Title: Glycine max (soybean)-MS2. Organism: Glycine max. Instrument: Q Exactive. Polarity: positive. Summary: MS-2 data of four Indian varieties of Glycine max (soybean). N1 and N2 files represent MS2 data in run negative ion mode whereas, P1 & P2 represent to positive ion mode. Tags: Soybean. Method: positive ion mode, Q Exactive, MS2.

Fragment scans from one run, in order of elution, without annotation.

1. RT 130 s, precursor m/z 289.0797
# MZ,height
69.0342,41
70.0658,29
72.0814,57
73.0290,37
81.0341,26
85.0289,97
97.0288,45
109.0287,30
116.0709,27
127.0390,71
127.0501,46
161.0284,24
174.0180,25
175.1189,52
189.1597,53
199.0717,31
229.1544,100
269.0544,25

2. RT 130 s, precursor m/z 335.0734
# MZ,height
84.0448,15
98.9845,37
143.0016,25
145.0345,22
155.0190,18
157.0345,15
161.0119,36
169.0343,23
171.0141,15
173.0307,19
185.0290,16
187.0451,31
189.0238,21
217.0193,100
229.0189,29
235.0298,23
269.0542,23
275.0608,15

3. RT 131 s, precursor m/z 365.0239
# MZ,height
127.0242,3
145.0345,8
171.0501,10
173.0295,5
183.0502,3
185.0421,42
186.0456,3
191.0400,5
199.0451,7
203.0525,100
204.0561,7
215.0403,3
217.0557,9
243.0354,2
261.0457,3

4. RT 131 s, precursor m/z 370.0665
# MZ,height
73.0290,62
85.0289,79
91.0394,27
97.0288,40
127.0391,39
146.0230,27
155.0283,36
182.0335,54
191.0388,100
198.0464,24
200.0443,51
207.0183,23
207.0518,40
216.0573,23
219.0175,24
261.0276,29
272.0649,26
279.0732,24

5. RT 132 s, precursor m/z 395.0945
# MZ,height
143.0190,16
159.0501,14
161.0292,12
169.0346,79
170.0361,19
181.0346,14
187.0451,84
188.0471,15
189.0245,19
199.0448,19
213.0245,22
225.0253,11
231.0350,39
257.0140,22
275.0246,100
276.0269,21
287.0233,18
289.0766,12

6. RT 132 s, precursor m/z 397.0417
# MZ,height
143.0193,24
169.0345,86
170.0360,36
171.0323,30
187.0451,100
188.0463,32
189.0244,20
189.0430,35
199.0456,17
213.0252,22
223.0660,38
231.0345,44
232.0366,17
233.0329,16
257.0146,18
275.0247,92
276.0263,48
277.0225,40

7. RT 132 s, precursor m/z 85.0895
# MZ,height
53.0029,5
56.0502,16
56.9655,7
57.0342,9
68.0502,6
69.0342,100
71.9525,13
72.0285,3
83.0609,4

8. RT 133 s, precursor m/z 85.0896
# MZ,height
53.0029,4
56.0502,11
56.9655,6
57.0342,8
68.0502,7
69.0341,100
71.9525,13
72.0285,3
83.0609,4

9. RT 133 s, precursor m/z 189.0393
# MZ,height
60.0815,25
70.0658,53
74.0719,32
82.0657,15
84.0813,51
87.0446,16
98.9758,12
111.0021,11
116.0709,54
119.0189,18
126.0915,19
128.0707,100
130.0863,80
141.1022,30
142.0863,28
144.1131,18
170.0813,11
187.1079,18

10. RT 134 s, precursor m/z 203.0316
# MZ,height
70.0657,21
84.0449,29
102.0554,35
114.0552,65
116.0708,23
126.0551,26
128.0708,34
131.0189,37
135.0213,22
140.0027,25
141.1022,28
142.0862,21
149.0083,100
156.0655,49
158.0136,36
158.0811,100
160.0110,22
186.0759,21

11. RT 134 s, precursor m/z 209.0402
# MZ,height
73.0292,33
85.0290,39
100.0248,98
118.0353,47
119.0192,34
131.0190,92
133.0346,62
138.0550,100
145.0344,49
154.0349,53
156.0504,89
161.0294,43
164.0343,67
168.0141,32
177.0246,33
185.0296,75
187.0452,33
190.9923,40

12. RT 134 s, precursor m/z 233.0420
# MZ,height
70.0658,30
72.0815,79
73.0289,26
74.0608,28
84.0812,29
85.0288,21
97.0288,24
98.9757,20
116.0712,29
119.0191,26
127.0241,30
130.0499,22
143.0016,22
143.0197,38
145.0345,100
161.0292,40
173.0292,32
191.0399,29

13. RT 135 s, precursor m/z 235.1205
# MZ,height
60.0451,73
72.0814,53
73.0290,57
74.0607,100
84.0450,32
84.0814,40
85.0290,48
97.0288,45
130.0500,45
145.0345,63
147.0318,31
148.0602,66
161.0293,33
172.0967,36
173.0296,32
179.1066,31
185.0295,31
235.1184,92

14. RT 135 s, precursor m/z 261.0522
# MZ,height
84.0448,18
97.0289,22
99.0556,17
104.1073,100
105.1107,94
117.0399,18
119.0189,8
125.0001,17
127.0241,17
130.0498,10
143.0190,23
145.0346,59
147.0139,19
155.0195,10
161.0290,16
171.0132,15
173.0295,10
189.0245,9

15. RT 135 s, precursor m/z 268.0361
# MZ,height
59.0319,28
73.0475,49
75.0267,55
77.0423,54
85.0290,38
90.0555,25
91.0579,100
93.0371,72
104.1074,28
105.0734,52
110.0716,76
119.0889,19
134.9610,20
156.0768,36
207.0173,23
221.1034,45
249.0978,22
266.1599,79

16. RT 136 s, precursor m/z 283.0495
# MZ,height
69.0342,28
73.0291,34
85.0289,70
97.0288,34
109.0290,17
110.0716,97
127.0392,30
155.0289,16
156.0769,100
158.9968,27
161.0281,23
170.9962,17
177.0068,18
182.0336,16
189.0070,20
191.0385,21
219.0178,27
279.0754,15

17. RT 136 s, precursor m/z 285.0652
# MZ,height
69.0342,15
73.0291,12
85.0289,41
97.0288,15
98.9759,8
110.0716,26
127.0391,18
128.0231,10
156.0768,28
161.0281,9
165.0125,8
170.9963,8
174.0179,27
183.0233,10
185.0921,100
205.0018,9
248.9916,12
267.0018,8

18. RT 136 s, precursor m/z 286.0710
# MZ,height
69.0342,28
73.0290,21
85.0289,85
97.0288,32
110.0716,25
127.0391,33
128.0231,18
156.0768,21
158.9965,19
161.0284,20
165.0124,17
170.9964,18
174.0179,47
183.0233,17
185.0921,100
205.0021,18
248.9916,23
267.0024,16

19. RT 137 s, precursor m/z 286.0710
# MZ,height
69.0342,29
73.0290,23
85.0289,83
97.0288,33
110.0716,25
127.0391,32
128.0231,18
156.0768,23
158.9966,17
161.0282,15
165.0126,18
170.9965,17
174.0179,46
183.0234,16
185.0921,100
205.0020,18
248.9917,22
267.0022,16

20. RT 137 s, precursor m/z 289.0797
# MZ,height
69.0342,34
73.0290,28
81.0341,21
85.0290,100
97.0289,44
98.9758,17
99.0445,15
109.0288,23
127.0391,75
127.0502,18
128.0231,20
158.9965,22
170.9966,21
174.0179,34
205.0024,17
219.0175,16
248.9918,18
269.0542,18

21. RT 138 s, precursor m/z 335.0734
# MZ,height
97.0287,10
98.9846,45
109.0287,11
123.0553,10
145.0346,15
155.0190,13
157.0346,11
161.0121,10
169.0346,17
171.0134,17
173.0319,15
185.0293,11
187.0451,20
189.0246,14
217.0192,100
229.0187,23
235.0297,19
275.0615,11

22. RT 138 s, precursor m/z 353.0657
# MZ,height
69.0341,28
73.0290,31
85.0289,92
97.0288,30
127.0390,53
145.0496,20
173.0292,15
182.0334,25
183.0501,17
191.0388,44
200.0439,23
203.0397,29
242.0546,20
245.0504,100
246.0528,18
263.0608,32
272.0649,33
275.0610,17

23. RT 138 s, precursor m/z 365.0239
# MZ,height
171.0505,2
185.0421,44
186.0454,3
203.0526,100
204.0560,7

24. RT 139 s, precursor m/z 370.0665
# MZ,height
69.0341,32
73.0291,81
85.0289,100
91.0394,34
97.0289,52
127.0392,55
146.0228,31
155.0285,41
182.0334,53
191.0388,100
198.0467,43
200.0440,65
207.0183,42
207.0517,87
216.0570,39
261.0281,31
279.0730,36
311.0652,29

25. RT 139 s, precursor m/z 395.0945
# MZ,height
143.0188,15
159.0503,13
161.0296,13
169.0345,75
170.0361,13
181.0343,14
187.0451,90
188.0468,16
189.0243,18
199.0450,19
213.0242,25
231.0348,46
232.0366,11
257.0138,19
275.0245,100
276.0260,24
287.0245,17
293.0351,13

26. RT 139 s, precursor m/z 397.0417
# MZ,height
143.0188,16
169.0345,76
170.0357,32
171.0320,22
187.0451,100
188.0466,27
189.0243,19
189.0427,34
199.0448,21
213.0237,23
223.0660,22
228.0575,42
231.0347,46
232.0364,18
257.0145,18
275.0246,85
276.0264,46
277.0234,45

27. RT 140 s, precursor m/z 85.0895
# MZ,height
53.0029,6
55.0186,5
56.0502,21
56.9655,15
57.0342,21
58.0658,2
60.9961,2
68.0502,6
68.9978,2
69.0341,100
71.9525,27
72.0285,6
83.0609,8

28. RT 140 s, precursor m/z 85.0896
# MZ,height
53.0030,5
55.0186,2
56.0502,12
56.9655,18
57.0342,21
60.9960,3
68.0501,5
69.0341,100
71.9525,30
72.0285,6
83.0497,3
83.0609,8

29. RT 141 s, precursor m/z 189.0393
# MZ,height
56.9655,29
70.0658,52
73.0290,27
74.0719,30
84.0813,44
85.0289,26
87.0445,26
98.9757,36
101.0237,38
115.0392,30
116.0708,56
119.0186,36
128.0707,100
130.0863,72
141.1022,58
142.0863,32
157.0132,33
187.1078,40

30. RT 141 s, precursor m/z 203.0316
# MZ,height
70.0657,48
84.0449,82
96.0448,52
97.0288,52
102.0552,41
114.0552,100
116.0708,56
126.0550,76
128.0707,78
131.0189,86
138.0548,46
141.1021,69
143.0188,64
149.0081,87
149.0234,50
156.0654,86
158.0811,91
161.0290,54

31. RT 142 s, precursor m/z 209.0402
# MZ,height
73.0292,21
85.0290,31
95.0133,22
100.0247,57
118.0354,21
119.0188,23
129.0183,24
131.0188,49
133.0345,42
138.0550,100
145.0341,32
154.0350,34
156.0505,60
164.0343,65
168.0141,25
181.0357,22
185.0297,36
190.9930,41

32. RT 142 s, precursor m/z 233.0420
# MZ,height
70.0658,15
72.0814,23
73.0291,19
85.0290,18
98.9757,16
119.0191,28
127.0241,14
143.0014,13
143.0190,16
145.0346,100
146.0352,14
157.0357,15
161.0121,19
161.0294,25
163.0451,19
173.0295,23
175.0452,18
191.0399,31

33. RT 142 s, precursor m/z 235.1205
# MZ,height
60.0451,46
61.0292,38
73.0291,41
74.0607,38
85.0289,47
97.0289,37
98.9758,48
116.9861,39
130.0500,28
143.0016,46
145.0346,87
146.0357,31
147.0315,39
148.0603,37
161.0119,47
165.0071,37
179.1067,38
235.1189,100

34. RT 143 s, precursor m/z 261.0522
# MZ,height
84.0450,57
85.0289,26
97.0289,44
98.9756,23
103.0244,15
104.1074,77
105.1105,69
117.0397,24
127.0243,23
130.0500,39
143.0191,23
145.0348,100
147.0137,32
148.0602,41
157.0347,24
161.0297,28
173.0297,36
229.0325,28

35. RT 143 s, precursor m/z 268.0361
# MZ,height
59.0319,31
61.0111,21
73.0475,52
75.0267,56
77.0423,53
85.0290,38
91.0579,100
93.0371,71
97.0289,18
97.1017,19
105.0734,47
110.0716,31
119.0888,20
127.0392,18
156.0766,17
197.0559,16
207.0176,38
221.1032,22

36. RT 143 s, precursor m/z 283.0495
# MZ,height
69.0342,33
73.0291,50
85.0290,100
97.0289,40
109.0287,29
110.0716,56
127.0393,36
146.0231,30
155.0285,35
156.0770,44
158.9964,42
161.0282,30
170.9964,22
177.0069,27
182.0335,22
189.0073,32
191.0386,33
219.0175,49

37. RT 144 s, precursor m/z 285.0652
# MZ,height
61.0291,25
69.0342,38
73.0291,23
85.0289,100
97.0288,37
110.0716,24
127.0391,43
128.0229,19
156.0767,21
158.9964,16
161.0284,22
165.0125,18
174.0181,50
183.0233,21
185.0921,64
205.0023,18
248.9913,29
267.0023,16

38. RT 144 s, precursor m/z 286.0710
# MZ,height
61.0291,18
69.0341,35
73.0290,28
85.0289,100
97.0288,39
98.9757,16
127.0391,42
128.0232,19
158.9965,22
161.0281,16
165.0126,19
170.9964,18
174.0179,50
183.0233,22
185.0921,37
205.0020,19
248.9917,25
267.0022,18

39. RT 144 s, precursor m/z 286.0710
# MZ,height
61.0291,20
69.0341,37
73.0290,27
85.0289,100
97.0288,41
98.9757,17
127.0390,43
128.0231,23
158.9965,18
161.0286,22
165.0127,18
170.9965,19
174.0179,50
183.0232,19
185.0920,36
205.0020,21
248.9916,26
267.0022,20

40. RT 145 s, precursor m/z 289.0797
# MZ,height
69.0341,41
72.0814,18
73.0290,37
81.0340,23
85.0289,100
97.0288,41
98.9757,23
109.0287,30
127.0391,68
128.0229,20
158.9965,25
161.0283,25
170.9964,22
174.0180,31
189.1598,21
205.0019,18
229.1545,26
248.9917,19

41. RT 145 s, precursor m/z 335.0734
# MZ,height
98.9846,66
109.0287,16
143.0015,15
145.0346,21
155.0191,14
157.0346,14
158.9963,21
161.0120,23
171.0137,15
173.0292,17
177.0069,20
187.0448,14
189.0244,15
217.0192,100
229.0189,20
235.0299,21
247.0657,16
275.0610,17

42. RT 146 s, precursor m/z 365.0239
# MZ,height
127.0240,2
145.0346,6
153.0396,2
171.0501,10
173.0296,4
183.0502,3
185.0421,41
186.0457,3
191.0401,6
199.0450,6
203.0526,100
204.0560,7
215.0399,3
217.0557,8
243.0347,2
261.0467,2

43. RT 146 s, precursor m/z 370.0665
# MZ,height
73.0291,59
85.0290,64
91.0394,23
97.0288,39
127.0391,36
146.0230,22
155.0284,26
182.0334,46
189.0070,32
191.0387,85
198.0468,30
200.0442,37
207.0178,100
207.0512,52
216.0575,26
219.0175,26
249.0279,47
261.0277,27

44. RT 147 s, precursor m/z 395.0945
# MZ,height
143.0190,13
159.0502,13
161.0296,16
169.0345,63
170.0355,12
181.0343,11
187.0451,84
188.0467,14
189.0245,18
199.0452,16
203.0395,12
213.0244,21
231.0350,43
257.0140,19
275.0247,100
276.0267,21
287.0243,14
293.0356,17

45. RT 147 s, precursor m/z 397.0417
# MZ,height
85.0290,28
169.0346,78
170.0361,28
171.0323,26
187.0451,100
188.0467,44
189.0244,25
189.0429,39
199.0180,20
199.0457,21
213.0226,22
223.0666,20
228.0577,49
231.0350,53
233.0329,21
275.0249,95
276.0266,45
277.0234,50

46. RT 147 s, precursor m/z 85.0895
# MZ,height
53.0030,8
55.0186,10
55.0550,3
56.0502,31
56.9655,59
57.0342,47
60.0222,4
60.9960,7
67.0549,3
68.0500,6
68.9977,5
69.0341,92
71.9525,100
72.0285,14
81.0338,3
82.0144,5
83.0497,11
83.0609,6

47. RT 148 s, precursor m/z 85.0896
# MZ,height
53.0030,7
55.0186,6
56.0502,18
56.9655,61
57.0342,42
59.9992,3
60.9961,9
68.0502,5
68.9978,6
69.0342,81
69.0706,3
71.9525,100
72.0285,9
79.0065,4
81.0337,3
82.0144,3
83.0497,11
83.0609,7

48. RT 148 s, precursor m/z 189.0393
# MZ,height
56.9655,79
84.0813,40
87.0446,72
98.9757,72
100.9914,61
101.0237,68
113.0177,53
115.0392,58
116.9860,37
119.0188,42
122.0233,76
126.0915,41
128.0707,50
129.0185,39
130.0864,100
131.0340,44
145.0343,35
157.0131,60

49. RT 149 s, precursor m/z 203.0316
# MZ,height
70.0658,25
72.0814,25
84.0450,45
96.0449,22
97.0289,27
103.0244,43
114.0552,47
116.0709,34
121.0349,22
126.0552,39
131.0190,100
138.0550,23
142.0863,31
149.0238,40
156.0656,28
158.0812,26
158.9967,22
175.0088,43

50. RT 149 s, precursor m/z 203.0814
# MZ,height
56.9655,24
70.0658,25
72.0814,29
84.0450,46
85.0290,24
96.0449,29
97.0289,27
103.0245,49
114.0553,51
116.0709,35
126.0551,44
131.0190,100
142.0863,44
149.0238,48
156.0655,28
158.0812,29
158.9967,25
175.0086,43

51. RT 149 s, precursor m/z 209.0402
# MZ,height
56.9655,22
61.0291,23
85.0290,26
100.0248,81
118.0352,29
131.0190,62
133.0346,57
138.0551,29
151.0450,24
154.0350,59
156.0505,100
164.0341,24
166.0351,30
174.0613,24
177.0244,37
181.0355,32
190.9930,29
200.0402,26

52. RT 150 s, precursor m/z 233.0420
# MZ,height
56.9655,35
72.0814,96
84.0814,18
100.9914,29
119.0191,35
145.0346,100
146.9967,17
161.0119,23
161.0293,22
162.9912,19
163.0453,18
164.9971,22
165.0095,24
173.0294,22
175.0452,20
190.9862,33
191.0400,37
208.9968,37

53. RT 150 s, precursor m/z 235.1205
# MZ,height
61.0291,38
72.0814,69
73.0289,25
85.0290,50
97.0287,37
98.9756,32
116.0707,34
116.9863,25
143.0012,29
145.0345,74
146.0352,27
147.0312,31
157.0249,38
161.0122,38
165.0077,30
178.0490,61
179.1066,58
235.1188,100

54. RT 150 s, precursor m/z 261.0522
# MZ,height
84.0450,45
97.0289,21
103.0244,59
104.1072,20
105.1107,14
119.0191,24
121.0352,27
127.0242,20
130.0500,20
131.0189,18
145.0346,100
147.0139,62
163.0453,25
175.0084,33
189.0231,20
191.0132,16
193.0193,33
229.0321,59

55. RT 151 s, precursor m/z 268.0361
# MZ,height
59.0319,36
61.0111,23
73.0474,62
75.0267,60
77.0423,51
85.0290,28
91.0579,100
93.0371,67
97.0288,13
97.1015,18
105.0734,50
110.0715,18
111.1172,14
119.0889,26
156.0767,21
189.0077,14
207.0174,34
221.1035,15

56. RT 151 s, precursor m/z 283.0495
# MZ,height
61.0292,19
69.0342,25
73.0291,34
81.0341,22
85.0290,75
97.0289,36
109.0287,28
110.0715,40
127.0392,29
138.0550,100
155.0286,26
156.0770,25
158.9964,26
161.0284,20
170.9967,19
189.0076,22
191.0387,33
219.0179,29

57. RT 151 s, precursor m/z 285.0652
# MZ,height
61.0291,17
69.0342,36
73.0290,28
85.0289,100
97.0288,41
110.0716,18
127.0391,42
128.0234,18
158.9967,18
161.0284,20
165.0126,18
170.9968,18
174.0179,51
183.0232,26
185.0921,53
205.0022,18
248.9917,23
267.0015,19

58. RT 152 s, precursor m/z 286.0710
# MZ,height
61.0291,18
69.0341,37
73.0290,30
85.0289,100
97.0288,41
98.9756,18
119.0178,18
127.0391,36
128.0232,19
158.9963,20
161.0282,21
165.0126,20
170.9964,21
174.0179,55
183.0230,23
185.0919,29
205.0020,19
248.9915,28

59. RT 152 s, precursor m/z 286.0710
# MZ,height
61.0291,18
69.0341,38
73.0290,26
85.0289,100
97.0288,40
127.0390,39
128.0231,20
158.9965,19
161.0116,17
161.0284,20
165.0127,17
170.9964,18
174.0179,48
183.0231,21
185.0919,32
205.0019,22
248.9915,28
267.0020,21

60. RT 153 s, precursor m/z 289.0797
# MZ,height
69.0341,41
72.0814,36
73.0291,31
85.0289,100
97.0288,45
109.0287,23
127.0391,57
140.9859,28
157.0346,40
158.9964,58
173.0291,35
174.0180,31
175.1190,26
177.0070,45
189.1598,35
199.0717,29
201.0244,25
229.1545,77

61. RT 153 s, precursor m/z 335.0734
# MZ,height
98.9845,58
109.0288,16
143.0017,26
145.0346,14
158.9965,40
161.0122,34
163.0087,23
171.0137,15
173.0292,13
177.0072,39
189.0245,15
205.0019,15
217.0192,100
219.0177,19
220.9967,16
229.0186,20
235.0298,19
269.0542,15

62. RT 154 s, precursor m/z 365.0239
# MZ,height
171.0500,3
172.9755,2
185.0421,45
186.0455,3
190.9863,4
199.0459,2
203.0526,100
204.0559,7
208.9967,2
217.0555,2

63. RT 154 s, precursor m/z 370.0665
# MZ,height
69.0342,20
73.0291,60
85.0289,69
91.0395,23
97.0288,36
127.0390,38
146.0228,21
155.0282,34
182.0334,42
189.0069,20
191.0388,100
200.0442,47
207.0180,43
207.0517,49
219.0179,24
249.0281,24
261.0285,27
272.0654,21

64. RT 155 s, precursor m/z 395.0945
# MZ,height
85.0289,12
143.0190,14
159.0502,11
161.0293,16
169.0345,61
181.0346,12
187.0451,85
188.0472,14
189.0243,20
199.0448,18
213.0240,19
231.0349,46
231.9978,13
257.0139,20
275.0247,100
276.0266,22
287.0247,20
293.0352,17

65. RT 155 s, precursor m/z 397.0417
# MZ,height
85.0289,23
161.0292,23
169.0343,66
170.0358,32
187.0180,24
187.0449,99
188.0462,32
189.0242,28
189.0424,42
199.0184,24
228.0575,54
231.0351,57
232.0375,24
243.1701,70
275.0247,100
275.9923,23
276.0264,55
277.0239,44

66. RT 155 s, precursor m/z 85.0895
# MZ,height
53.0029,5
55.0186,5
56.0502,18
56.9655,58
57.0342,26
60.9961,4
67.0549,5
68.0502,3
68.9978,5
69.0341,41
69.0704,3
71.9525,100
72.0284,5
83.0497,8
83.0608,3

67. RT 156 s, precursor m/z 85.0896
# MZ,height
53.0030,4
55.0186,3
56.0502,14
56.9655,55
57.0342,23
60.9960,4
67.0548,5
68.0502,4
68.9977,9
69.0341,43
69.0705,3
71.9525,100
72.0285,5
79.0065,2
82.0657,2
83.0498,9
83.0609,4

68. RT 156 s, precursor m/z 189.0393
# MZ,height
56.9655,27
84.0813,50
86.0970,27
87.0446,41
98.0129,46
101.0237,35
101.9972,31
111.0022,92
115.0392,30
120.0075,39
126.0915,100
128.0707,57
134.0049,34
142.0862,55
146.0811,38
157.0129,31
158.9962,29
177.0069,30

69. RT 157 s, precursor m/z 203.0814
# MZ,height
87.0445,35
100.0761,25
116.0708,29
118.0863,15
126.0161,19
135.0213,21
137.0081,14
138.0549,26
140.0027,24
142.0862,13
149.0081,100
149.0229,18
151.0056,21
156.0655,14
158.0136,37
160.0109,20
172.0105,14
186.0218,13

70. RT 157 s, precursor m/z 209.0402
# MZ,height
70.0656,7
84.0449,7
84.0813,13
87.0446,3
101.0600,3
129.0183,100
138.0551,17
139.0026,23
143.0103,5
144.0655,4
146.1172,12
147.0288,32
150.0553,12
157.0132,47
164.0347,7
175.0240,23
190.0614,10
190.9928,47

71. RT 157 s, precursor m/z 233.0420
# MZ,height
70.0658,29
72.0814,100
88.0398,39
116.0709,82
134.0049,31
143.0104,55
144.0072,45
147.0308,88
148.0386,97
156.0361,56
156.9970,57
157.0439,62
166.0023,50
171.0759,27
179.9997,31
186.0221,28
189.0052,49
196.0603,45

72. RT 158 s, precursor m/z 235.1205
# MZ,height
61.0291,4
72.0814,14
84.0449,4
85.0289,8
88.0398,9
97.0289,6
130.0501,6
134.0448,7
139.0329,8
147.0308,25
148.0386,100
149.0120,4
156.0361,18
157.0258,14
157.0440,50
179.1065,4
203.0390,5
235.1196,6

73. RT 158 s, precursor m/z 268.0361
# MZ,height
59.0319,18
61.0111,13
73.0474,35
75.0267,36
77.0423,49
79.0216,15
91.0579,100
93.0371,76
97.1016,14
105.0734,40
110.0715,13
111.1171,11
119.0889,21
133.1044,12
136.0620,10
156.0768,15
197.0558,9
245.2295,10

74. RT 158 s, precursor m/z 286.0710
# MZ,height
69.0341,40
70.0658,20
73.0290,26
85.0289,100
97.0288,45
98.9757,22
116.0707,22
127.0391,44
128.0229,25
158.9966,32
165.0126,21
170.9965,24
174.0179,71
183.0231,26
205.0017,26
227.1025,18
248.9914,33
267.0021,21
